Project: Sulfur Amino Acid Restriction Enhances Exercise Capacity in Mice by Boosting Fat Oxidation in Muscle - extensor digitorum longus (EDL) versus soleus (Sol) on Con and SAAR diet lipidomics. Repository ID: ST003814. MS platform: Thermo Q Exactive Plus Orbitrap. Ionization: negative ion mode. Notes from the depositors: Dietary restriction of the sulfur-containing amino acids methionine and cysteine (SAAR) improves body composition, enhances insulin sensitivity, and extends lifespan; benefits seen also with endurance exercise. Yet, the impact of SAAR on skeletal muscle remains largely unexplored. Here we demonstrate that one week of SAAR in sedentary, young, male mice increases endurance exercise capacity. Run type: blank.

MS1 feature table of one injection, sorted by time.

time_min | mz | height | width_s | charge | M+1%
7.31 | 236.137 | 2.5e4 | 16 | - | -
7.31 | 415.307 | 2.3e4 | 34 | - | -
7.31 | 485.349 | 2.1e4 | 42 | - | -
7.31 | 889.611 | 1.6e4 | 6 | - | -
7.34 | 427.307 | 4.7e4 | 42 | - | -
7.34 | 411.275 | 3.5e4 | 45 | - | -
7.34 | 242.083 | 2.7e4 | 16 | - | -
7.34 | 503.248 | 2.2e4 | 17 | - | -
7.34 | 444.333 | 2.0e4 | 10 | - | -
7.36 | 573.331 | 5.7e4 | 12 | - | -
7.36 | 434.932 | 4.2e4 | 12 | - | -
7.36 | 617.357 | 2.9e4 | 12 | - | -
7.36 | 436.929 | 2.7e4 | 6 | - | -
7.36 | 677.290 | 2.1e4 | 7 | - | -
7.36 | 661.384 | 2.1e4 | 7 | - | -
7.36 | 429.322 | 2.0e4 | 15 | - | -
7.36 | 313.094 | 1.5e4 | 28 | - | -
7.39 | 450.359 | 5.0e4 | 7 | - | -
7.39 | 203.108 | 2.8e4 | 29 | - | -
7.39 | 737.310 | 2.8e4 | 7 | - | -
7.39 | 395.281 | 2.6e4 | 52 | - | -
7.39 | 511.250 | 2.0e4 | 7 | - | -
7.39 | 443.338 | 1.9e4 | 19 | - | -
7.39 | 592.068 | 1.8e4 | 7 | - | -
7.39 | 446.277 | 1.6e4 | 13 | - | -
7.41 | 371.244 | 5.1e4 | 67 | - | -
7.41 | 221.118 | 4.9e4 | 20 | - | -
7.41 | 485.133 | 2.8e4 | 16 | - | -
7.41 | 446.049 | 2.7e4 | 26 | - | -
7.41 | 527.359 | 2.6e4 | 44 | - | -
7.41 | 224.827 | 2.5e4 | 123 | - | -
7.41 | 238.072 | 2.4e4 | 23 | - | -
7.41 | 495.333 | 2.3e4 | 33 | - | -
7.41 | 401.291 | 1.8e4 | 28 | - | -
7.41 | 352.213 | 1.8e4 | 6 | - | -
7.41 | 343.827 | 1.7e4 | 6 | - | -
7.41 | 254.939 | 1.5e4 | 7 | - | -
7.43 | 359.048 | 5.6e4 | 7 | - | -
7.43 | 409.296 | 3.8e4 | 28 | - | -
7.43 | 497.349 | 2.8e4 | 60 | - | -
7.43 | 448.046 | 2.4e4 | 36 | - | -
7.43 | 557.178 | 2.3e4 | 16 | - | -
7.43 | 343.285 | 2.3e4 | 19 | - | -
7.43 | 339.869 | 1.9e4 | 157 | - | -
7.43 | 301.130 | 1.8e4 | 51 | - | -
7.43 | 541.375 | 1.7e4 | 23 | - | -
7.43 | 365.233 | 1.4e4 | 10 | - | -
7.46 | 475.175 | 5.7e4 | 17 | 1 | 28
7.46 | 420.949 | 3.5e4 | 12 | - | -
7.46 | 486.032 | 3.3e4 | 6 | - | -
7.46 | 479.185 | 2.9e4 | 10 | - | -
7.46 | 757.361 | 2.3e4 | 7 | - | -
7.46 | 585.233 | 2.3e4 | 12 | - | -
7.46 | 255.691 | 2.1e4 | 81 | - | -
7.48 | 441.322 | 4.4e4 | 42 | - | -
7.48 | 208.098 | 4.1e4 | 17 | - | -
7.48 | 381.265 | 3.2e4 | 63 | - | -
7.48 | 219.139 | 3.2e4 | 25 | - | -
7.48 | 479.301 | 1.7e4 | 20 | - | -
7.48 | 333.156 | 1.6e4 | 154 | - | -
7.51 | 337.166 | 5.7e4 | 10 | - | -
7.51 | 245.895 | 3.2e4 | 256 | - | -
7.51 | 426.323 | 3.0e4 | 26 | - | -
7.51 | 371.124 | 2.9e4 | 15 | - | -
7.51 | 412.069 | 1.7e4 | 23 | - | -
7.53 | 483.333 | 4.0e4 | 52 | - | -
7.53 | 563.304 | 3.0e4 | 10 | - | -
7.53 | 566.279 | 2.0e4 | 7 | - | -
7.53 | 620.118 | 1.9e4 | 7 | - | -
7.53 | 509.348 | 1.3e4 | 16 | - | -
7.56 | 266.103 | 2.2e4 | 15 | - | -
7.56 | 285.126 | 2.1e4 | 82 | - | -
7.56 | 743.345 | 2.1e4 | 7 | - | -
7.56 | 224.028 | 1.8e4 | 20 | - | -
7.56 | 622.115 | 1.7e4 | 6 | - | -
7.56 | 267.124 | 1.5e4 | 13 | - | -
7.58 | 402.322 | 4.7e4 | 15 | - | -
7.58 | 475.262 | 4.6e4 | 12 | - | -
7.58 | 371.281 | 3.7e4 | 41 | - | -
7.58 | 273.207 | 3.3e4 | 39 | - | -
7.58 | 297.170 | 2.7e4 | 13 | - | -
7.58 | 222.114 | 2.2e4 | 12 | - | -
7.58 | 283.080 | 2.2e4 | 10 | - | -
7.58 | 423.312 | 1.6e4 | 17 | - | -
7.60 | 325.002 | 4.6e4 | 13 | - | -
7.60 | 817.418 | 2.9e4 | 9 | - | -
7.60 | 321.220 | 2.9e4 | 13 | - | -
7.60 | 387.275 | 2.1e4 | 13 | - | -
7.60 | 226.932 | 1.8e4 | 140 | - | -
7.63 | 263.165 | 5.0e4 | 25 | - | -
7.63 | 467.303 | 3.5e4 | 22 | - | -
7.63 | 467.338 | 2.6e4 | 51 | - | -
7.63 | 346.260 | 2.0e4 | 7 | - | -
7.63 | 602.090 | 1.7e4 | 12 | - | -
7.63 | 253.108 | 1.5e4 | 145 | - | -
7.65 | 222.077 | 4.8e4 | 28 | - | -
7.65 | 402.359 | 3.6e4 | 10 | - | -
7.65 | 491.350 | 3.4e4 | 12 | - | -
7.65 | 494.324 | 3.1e4 | 12 | - | -
7.65 | 847.429 | 2.9e4 | 10 | - | -
7.65 | 378.157 | 2.6e4 | 15 | - | -
7.65 | 453.322 | 2.3e4 | 44 | - | -
7.65 | 341.830 | 2.3e4 | 71 | - | -
7.65 | 499.149 | 2.3e4 | 17 | - | -
7.65 | 238.913 | 2.1e4 | 170 | - | -
7.65 | 315.197 | 2.1e4 | 34 | - | -
7.65 | 481.354 | 1.8e4 | 50 | - | -
7.65 | 351.254 | 1.8e4 | 35 | - | -
7.65 | 333.207 | 1.7e4 | 15 | - | -
7.68 | 397.296 | 4.1e4 | 38 | - | -
7.68 | 411.242 | 4.1e4 | 13 | - | -
7.68 | 385.308 | 2.8e4 | 10 | - | -
7.68 | 501.307 | 2.7e4 | 25 | - | -
7.68 | 571.195 | 2.4e4 | 13 | - | -
7.68 | 213.883 | 2.2e4 | 156 | - | -
7.68 | 258.179 | 2.0e4 | 12 | - | -
7.68 | 313.130 | 1.5e4 | 138 | - | -
7.68 | 299.006 | 1.5e4 | 16 | - | -
7.68 | 241.072 | 1.4e4 | 41 | - | -
7.68 | 423.275 | 1.2e4 | 13 | - | -
7.70 | 261.892 | 2.0e4 | 173 | - | -
7.70 | 229.009 | 2.0e4 | 12 | - | -
7.70 | 499.364 | 1.9e4 | 66 | - | -
7.70 | 331.140 | 1.9e4 | 26 | - | -
7.70 | 541.375 | 1.7e4 | 15 | - | -
7.70 | 389.182 | 1.7e4 | 100 | - | -
7.70 | 209.082 | 1.4e4 | 26 | - | -
7.70 | 343.827 | 1.3e4 | 20 | - | -
7.73 | 451.151 | 5.7e4 | 12 | - | -
7.73 | 407.265 | 4.0e4 | 12 | - | -
7.73 | 877.476 | 2.4e4 | 7 | - | -
7.73 | 502.149 | 2.0e4 | 7 | - | -
7.73 | 252.124 | 1.9e4 | 17 | - | -
7.73 | 321.768 | 1.8e4 | 173 | - | -
7.73 | 301.239 | 1.7e4 | 23 | - | -
7.73 | 341.179 | 1.5e4 | 9 | - | -
7.73 | 331.846 | 1.3e4 | 20 | - | -
7.75 | 365.270 | 3.1e4 | 20 | - | -
7.75 | 410.072 | 2.8e4 | 32 | - | -
7.75 | 402.134 | 1.9e4 | 20 | - | -
7.75 | 269.103 | 1.5e4 | 86 | - | -
7.75 | 539.359 | 1.3e4 | 12 | - | -
7.77 | 381.301 | 2.8e4 | 20 | - | -
7.77 | 236.953 | 1.8e4 | 13 | - | -
7.77 | 443.338 | 1.6e4 | 22 | - | -
7.77 | 220.147 | 1.6e4 | 22 | - | -
7.77 | 457.353 | 1.4e4 | 12 | - | -
7.77 | 457.281 | 1.3e4 | 12 | - | -
7.80 | 369.301 | 5.2e4 | 15 | - | -
7.80 | 520.385 | 2.6e4 | 9 | - | -
7.80 | 469.354 | 2.3e4 | 38 | - | -
7.80 | 328.286 | 1.4e4 | 6 | - | -
7.82 | 316.833 | 2.3e4 | 78 | - | -
7.82 | 379.248 | 2.2e4 | 18 | - | -
7.82 | 502.375 | 2.2e4 | 9 | - | -
7.82 | 405.250 | 2.0e4 | 9 | - | -
7.82 | 312.885 | 1.5e4 | 142 | - | -
7.82 | 333.207 | 1.3e4 | 9 | - | -
7.82 | 747.610 | 1.2e4 | 16 | - | -
7.85 | 234.125 | 2.5e4 | 42 | - | -
7.85 | 371.317 | 2.2e4 | 7 | - | -
7.85 | 278.176 | 2.1e4 | 16 | - | -
7.85 | 333.800 | 1.5e4 | 57 | - | -
7.85 | 286.000 | 1.4e4 | 119 | - | -
7.85 | 283.081 | 1.3e4 | 6 | - | -
7.87 | 285.244 | 4.8e4 | 41 | - | -
7.87 | 395.317 | 2.7e4 | 18 | - | -
7.87 | 425.071 | 2.5e4 | 6 | - | -
7.87 | 478.354 | 2.4e4 | 6 | - | -
7.87 | 261.150 | 1.7e4 | 13 | - | -
7.87 | 313.837 | 1.5e4 | 22 | - | -
7.87 | 379.286 | 1.5e4 | 7 | - | -
7.90 | 307.193 | 5.7e4 | 15 | - | -
7.90 | 423.074 | 4.9e4 | 9 | - | -
7.90 | 303.200 | 4.6e4 | 16 | - | -
7.90 | 319.771 | 2.9e4 | 180 | - | -
7.90 | 403.196 | 2.7e4 | 20 | - | -
7.90 | 220.873 | 2.6e4 | 131 | - | -
7.90 | 597.422 | 2.3e4 | 9 | - | -
7.90 | 511.364 | 2.1e4 | 38 | - | -
7.90 | 585.210 | 2.1e4 | 13 | - | -
7.90 | 245.191 | 1.7e4 | 7 | - | -
7.90 | 266.140 | 1.1e4 | 10 | - | -
7.92 | 399.312 | 5.4e4 | 15 | - | -
7.92 | 513.310 | 4.0e4 | 12 | - | -
7.92 | 411.312 | 3.5e4 | 51 | - | -
7.92 | 557.336 | 2.3e4 | 12 | - | -
7.92 | 404.151 | 2.3e4 | 12 | - | -
7.92 | 399.155 | 2.1e4 | 13 | - | -
7.92 | 299.006 | 1.6e4 | 112 | - | -
7.92 | 513.164 | 1.5e4 | 9 | - | -
7.92 | 301.817 | 1.2e4 | 25 | - | -
7.92 | 316.879 | 1.1e4 | 6 | - | -
7.94 | 305.213 | 1.8e4 | 34 | - | -
7.94 | 313.175 | 1.6e4 | 7 | - | -
7.94 | 257.954 | 1.4e4 | 12 | - | -
7.94 | 233.861 | 1.3e4 | 13 | - | -
7.94 | 231.124 | 1.1e4 | 20 | - | -
7.97 | 397.159 | 5.4e4 | 16 | - | -
7.97 | 503.206 | 4.5e4 | 18 | 1 | 34
